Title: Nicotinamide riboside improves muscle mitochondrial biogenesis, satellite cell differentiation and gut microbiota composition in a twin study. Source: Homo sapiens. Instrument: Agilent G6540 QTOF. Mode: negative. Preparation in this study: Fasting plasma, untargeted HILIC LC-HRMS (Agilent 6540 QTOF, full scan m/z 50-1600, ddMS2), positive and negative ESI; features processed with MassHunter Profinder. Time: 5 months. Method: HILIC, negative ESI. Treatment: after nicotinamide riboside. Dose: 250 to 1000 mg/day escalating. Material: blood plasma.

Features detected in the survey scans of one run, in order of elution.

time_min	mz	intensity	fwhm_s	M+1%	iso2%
9.55	540.996	1.0e3	13	-	-
9.56	458.992	1.4e3	23	-	-
9.58	244.990	1.2e3	4	-	-
9.58	336.992	1.0e3	15	-	-
9.58	569.005	1.0e3	4	-	-
9.58	342.987	9.6e2	18	-	-
9.58	416.999	9.5e2	9	-	-
9.58	518.998	9.5e2	10	-	-
9.58	454.993	9.5e2	9	-	-
9.58	434.992	9.3e2	7	-	-
9.59	376.988	1.2e3	24	-	-
9.59	402.998	1.1e3	18	-	-
9.59	400.992	1.0e3	8	-	-
9.60	226.994	1.2e3	6	-	-
9.60	619.004	1.1e3	23	-	-
9.60	392.994	1.0e3	7	-	-
9.60	422.999	1.0e3	24	-	-
9.61	312.995	1.1e3	4	-	-
9.61	466.994	9.9e2	7	-	-
9.61	597.005	9.2e2	13	-	-
9.62	500.995	1.1e3	24	-	-
9.63	244.988	1.0e3	7	-	-
9.63	715.005	9.2e2	9	-	-
9.64	418.996	9.6e2	31	-	-
9.64	372.999	9.5e2	11	-	-
9.64	727.001	9.4e2	17	-	-
9.66	368.991	1.1e3	23	-	-
9.66	520.999	9.8e2	13	-	-
9.66	312.991	9.5e2	6	-	-
9.68	374.991	1.4e3	35	-	-
9.70	384.992	9.4e2	6	-	-
9.70	466.989	9.4e2	8	-	-
9.71	568.995	1.1e3	16	-	-
9.72	294.984	1.2e3	13	-	-
9.72	516.997	1.2e3	5	-	-
9.72	482.997	1.1e3	6	-	-
9.72	341.002	9.2e2	15	-	-
9.73	498.999	9.7e2	5	-	-
9.73	316.989	9.2e2	7	-	-
9.74	390.996	1.0e3	13	-	-
9.74	370.998	1.0e3	14	-	-
9.74	614.999	9.5e2	47	-	-
9.75	468.992	1.0e3	12	-	-
9.76	350.990	1.1e3	5	-	-
9.76	522.999	1.1e3	14	-	-
9.77	356.995	1.1e3	10	-	-
9.77	687.006	1.0e3	6	-	-
9.77	440.999	1.0e3	4	-	-
9.77	436.997	1.0e3	9	-	-
9.77	302.988	9.4e2	25	-	-
9.78	400.992	1.0e3	12	-	-
9.79	537.003	1.1e3	3	-	-
9.79	564.997	9.3e2	31	-	-
9.80	318.989	1.4e3	7	-	-
9.80	262.993	9.5e2	10	-	-
9.81	244.986	1.2e3	7	-	-
9.81	609.003	1.1e3	4	-	-
9.81	602.997	9.4e2	31	-	-
9.82	276.993	1.4e3	19	-	-
9.82	518.997	1.1e3	19	-	-
9.82	630.998	1.1e3	16	-	-
9.82	406.999	9.7e2	8	-	-
9.82	344.989	9.3e2	6	-	-
9.83	292.985	9.6e2	4	-	-
9.84	392.991	1.1e3	17	-	-
9.85	488.996	1.0e3	11	-	-
9.85	382.995	1.0e3	14	-	-
9.85	584.999	1.0e3	21	-	-
9.85	590.990	9.5e2	9	-	-
9.87	542.998	1.0e3	13	-	-
9.87	562.998	9.6e2	10	-	-
9.88	350.993	9.7e2	14	-	-
9.90	540.998	9.2e2	16	-	-
9.91	448.998	9.2e2	7	-	-
9.92	499.001	9.5e2	6	-	-
9.93	438.998	1.0e3	19	-	-
9.93	404.994	9.3e2	5	-	-
9.93	694.998	9.2e2	13	-	-
9.94	406.993	1.1e3	47	-	-
9.94	488.992	1.0e3	6	-	-
9.95	531.003	9.3e2	15	-	-
9.96	520.993	1.0e3	15	-	-
9.96	332.997	9.8e2	29	-	-
9.97	440.995	1.2e3	31	-	-
9.97	446.992	1.0e3	4	-	-
9.97	430.991	9.4e2	26	-	-
9.99	442.997	9.3e2	7	-	-
9.99	341.002	9.2e2	10	-	-
10.00	434.990	1.1e3	11	-	-
10.00	322.994	1.0e3	26	-	-
10.00	368.986	1.0e3	4	-	-
10.00	318.988	9.5e2	4	-	-
10.01	548.999	1.1e3	39	-	-
10.01	256.987	1.1e3	7	-	-
10.02	515.003	9.8e2	7	-	-
10.03	468.994	1.1e3	27	-	-
10.03	456.994	9.9e2	35	-	-
10.04	490.994	1.3e3	26	-	-
10.04	308.999	1.2e3	12	-	-
10.05	418.994	1.1e3	28	-	-
